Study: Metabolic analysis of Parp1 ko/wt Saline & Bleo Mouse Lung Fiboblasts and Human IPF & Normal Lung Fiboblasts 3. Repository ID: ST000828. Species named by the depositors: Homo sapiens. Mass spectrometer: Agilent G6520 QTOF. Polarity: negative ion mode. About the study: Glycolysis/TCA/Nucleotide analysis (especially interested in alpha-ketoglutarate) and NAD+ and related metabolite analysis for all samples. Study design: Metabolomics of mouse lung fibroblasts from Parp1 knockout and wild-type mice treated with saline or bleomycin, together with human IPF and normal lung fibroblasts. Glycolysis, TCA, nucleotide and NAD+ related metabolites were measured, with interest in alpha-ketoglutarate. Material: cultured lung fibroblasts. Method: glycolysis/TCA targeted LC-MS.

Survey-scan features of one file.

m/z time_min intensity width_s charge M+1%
258.920 1.06 1.3e3 64 - -
347.009 1.06 8.6e2 62 - -
248.042 1.16 1.5e3 32 - -
435.081 1.17 1.0e3 60 - -
92.927 1.22 8.2e2 14 - -
208.070 1.26 1.5e3 59 - -
210.930 1.31 1.4e3 28 - -
121.032 1.36 1.3e3 66 - -
208.073 1.37 1.1e3 8 - -
177.041 1.37 9.5e2 24 - -
183.004 1.39 8.9e2 58 - -
299.000 1.41 1.2e3 30 - -
274.050 1.41 1.0e3 27 - -
227.202 1.42 1.4e3 15 - -
176.991 1.42 9.0e2 18 - -
151.048 1.51 7.9e2 10 - -
1007.999 1.52 1.1e3 37 - -
629.490 1.57 2.2e3 10 1 34
655.515 1.57 1.6e3 9 - -
303.232 1.57 1.2e3 9 - -
536.504 1.57 1.1e3 12 - -
279.232 1.57 8.7e2 11 - -
625.501 1.59 3.1e3 8 1 48
654.535 1.59 2.2e3 7 - -
249.032 1.59 2.1e3 11 - -
235.179 1.59 2.0e3 10 - -
727.548 1.59 1.6e3 10 1 61
601.464 1.59 1.1e3 6 - -
649.497 1.59 1.0e3 9 - -
628.503 1.59 9.2e2 5 - -
603.470 1.59 8.5e2 8 1 40
595.513 1.59 8.2e2 11 - -
699.519 1.61 3.8e3 9 1 54
725.533 1.61 2.0e3 8 1 48
171.137 1.61 1.9e3 68 - -
176.045 1.61 1.7e3 37 - -
729.560 1.61 1.3e3 7 - -
599.496 1.61 1.3e3 8 - -
149.009 1.61 1.3e3 7 - -
586.493 1.62 3.4e3 7 1 44
695.310 1.62 3.3e3 7 1 46
681.562 1.62 3.1e3 6 - -
684.584 1.62 1.8e3 8 - -
600.503 1.62 1.5e3 8 - -
429.372 1.62 1.1e3 6 - -
673.502 1.62 1.1e3 6 - -
671.266 1.62 1.0e3 8 - -
167.037 1.62 9.9e2 5 - -
659.519 1.62 9.3e2 7 1 41
311.166 1.62 7.9e2 7 - -
465.321 1.64 1.7e3 8 1 33
166.041 1.64 1.3e3 8 - -
598.518 1.64 1.3e3 8 - -
297.046 1.64 1.3e3 9 - -
91.022 1.64 1.2e3 10 - -
558.463 1.64 8.3e2 5 - -
461.290 1.66 3.4e3 8 1 33
463.303 1.66 2.3e3 6 1 40
171.099 1.66 9.7e2 7 - -
242.176 1.66 8.4e2 10 - -
479.219 1.67 2.2e3 7 1 36
417.317 1.67 1.9e3 9 - -
393.266 1.67 9.6e2 6 - -
239.158 1.67 9.5e2 6 - -
305.247 1.67 8.7e2 22 - -
227.201 1.69 1.5e3 17 - -
869.597 1.69 1.2e3 6 - -
796.021 1.69 1.1e3 100 - -
578.335 1.77 1.7e3 7 - -
249.035 1.77 1.3e3 12 - -
762.564 1.79 3.3e3 6 - -
785.977 1.79 1.4e3 6 - -
651.503 1.79 1.3e3 7 - -
846.611 1.81 2.1e3 6 - -
681.540 1.81 1.2e3 6 - -
171.102 1.81 8.6e2 9 - -
143.105 1.82 1.3e3 14 - -
217.003 1.86 3.9e3 51 - -
528.286 1.86 3.1e3 11 - -
584.364 1.87 3.0e3 13 - -
560.330 1.87 3.0e3 11 - -
604.334 1.87 9.8e2 7 1 63
588.259 1.87 9.0e2 12 - -
590.292 1.87 8.0e2 12 - -
578.338 1.89 3.8e3 10 1 45
540.348 1.89 1.8e3 16 - -
508.338 1.89 1.7e3 12 - -
409.235 1.89 1.6e3 13 - -
516.312 1.89 1.0e3 10 - -
577.344 1.89 8.4e2 8 - -
526.313 1.91 2.2e3 11 - -
568.358 1.91 1.3e3 8 - -
561.326 1.91 1.2e3 15 - -
480.223 1.91 1.1e3 11 - -
502.267 1.91 1.1e3 14 - -
529.291 1.91 1.1e3 13 - -
540.356 1.92 1.5e3 12 - -
568.364 1.92 1.4e3 11 - -
780.026 1.92 1.3e3 47 - -
449.172 1.92 1.3e3 7 - -
585.365 1.92 1.1e3 13 - -
393.268 1.94 3.2e3 10 - -
421.141 1.94 2.9e3 9 1 26
602.343 1.94 2.8e3 12 - -
863.565 1.94 1.2e3 10 - -
836.554 1.94 1.0e3 9 - -
626.341 1.94 9.9e2 13 - -
671.269 1.94 9.7e2 9 - -
366.246 1.94 8.0e2 6 - -
1062.017 1.96 2.3e3 29 - -
812.546 1.96 2.1e3 18 - -
392.265 1.96 1.3e3 9 - -
119.135 1.96 1.1e3 7 - -
754.527 1.96 1.1e3 4 - -
890.590 1.97 3.3e3 11 1 69
229.049 1.97 2.0e3 9 - -
803.577 1.97 1.9e3 6 - -
888.575 1.97 1.6e3 10 1 60
867.183 1.97 1.1e3 11 - -
896.640 1.99 3.7e3 20 - -
854.617 1.99 3.3e3 15 1 47
862.563 1.99 2.2e3 10 - -
797.554 1.99 2.1e3 8 - -
830.601 1.99 1.8e3 10 - -
880.625 1.99 1.2e3 18 - -
283.201 1.99 1.1e3 11 - -
898.646 1.99 1.0e3 13 - -
695.310 2.01 2.3e3 27 - -
849.624 2.01 1.9e3 20 - -
876.616 2.01 1.5e3 4 1 46
443.332 2.01 1.5e3 8 - -
241.057 2.01 1.3e3 8 - -
833.610 2.01 1.3e3 21 - -
870.183 2.01 8.1e2 8 - -
674.510 2.04 2.9e3 23 - -
386.325 2.04 1.6e3 28 - -
897.642 2.04 1.5e3 17 - -
818.310 2.04 1.3e3 15 - -
299.182 2.04 1.1e3 8 - -
542.368 2.04 8.6e2 18 - -
717.543 2.06 3.4e3 13 - -
605.472 2.06 2.1e3 22 - -
720.511 2.06 1.9e3 9 - -
637.515 2.06 1.5e3 9 - -
374.297 2.06 1.2e3 26 - -
280.248 2.06 1.2e3 7 - -
359.295 2.06 1.1e3 22 - -
696.312 2.06 8.8e2 19 - -
1063.020 2.06 8.5e2 22 - -
635.462 2.07 2.8e3 22 - -
668.569 2.07 2.8e3 9 - -
602.483 2.07 2.6e3 17 - -
697.510 2.07 2.4e3 22 - -
562.518 2.07 2.2e3 24 1 43
568.498 2.07 2.1e3 24 1 44
667.552 2.07 2.0e3 19 - -
613.521 2.07 2.0e3 22 - -
832.607 2.07 2.0e3 16 - -
856.661 2.07 1.8e3 15 - -
711.576 2.07 1.7e3 6 - -
757.586 2.07 1.7e3 19 - -
638.556 2.07 1.5e3 15 - -
712.555 2.07 1.5e3 5 - -
721.503 2.07 1.4e3 20 - -
897.655 2.07 1.3e3 11 - -
859.685 2.07 1.2e3 15 - -
858.663 2.07 1.2e3 13 - -
798.605 2.07 1.1e3 14 - -
543.378 2.07 9.8e2 19 - -
609.518 2.07 9.6e2 6 - -
225.026 2.07 8.0e2 10 - -
564.533 2.09 3.6e3 20 1 38
664.613 2.09 3.0e3 23 - -
614.535 2.09 3.0e3 17 - -
632.595 2.09 2.3e3 23 1 46
857.676 2.09 1.8e3 12 - -
640.540 2.09 1.6e3 22 - -
360.309 2.09 1.6e3 21 - -
666.580 2.09 1.5e3 10 - -
648.473 2.09 1.5e3 6 - -
615.523 2.09 1.5e3 21 - -
831.620 2.09 9.8e2 12 - -
860.654 2.09 8.2e2 7 - -
585.503 2.09 8.1e2 10 - -
552.503 2.11 3.6e3 20 - -
462.294 2.11 3.5e3 28 - -
690.591 2.11 3.3e3 21 - -
614.531 2.11 3.0e3 14 - -
554.507 2.11 2.1e3 20 1 41
643.571 2.11 1.8e3 20 - -
627.713 2.11 1.7e3 17 - -
625.702 2.11 1.7e3 12 - -
663.517 2.11 1.6e3 9 - -
855.636 2.11 1.5e3 13 - -
812.666 2.11 1.4e3 10 - -
60.017 2.11 1.3e3 25 - -
781.605 2.11 1.2e3 15 - -
522.488 2.11 1.1e3 23 - -
663.606 2.11 1.0e3 9 - -
642.576 2.12 4.0e3 24 - -
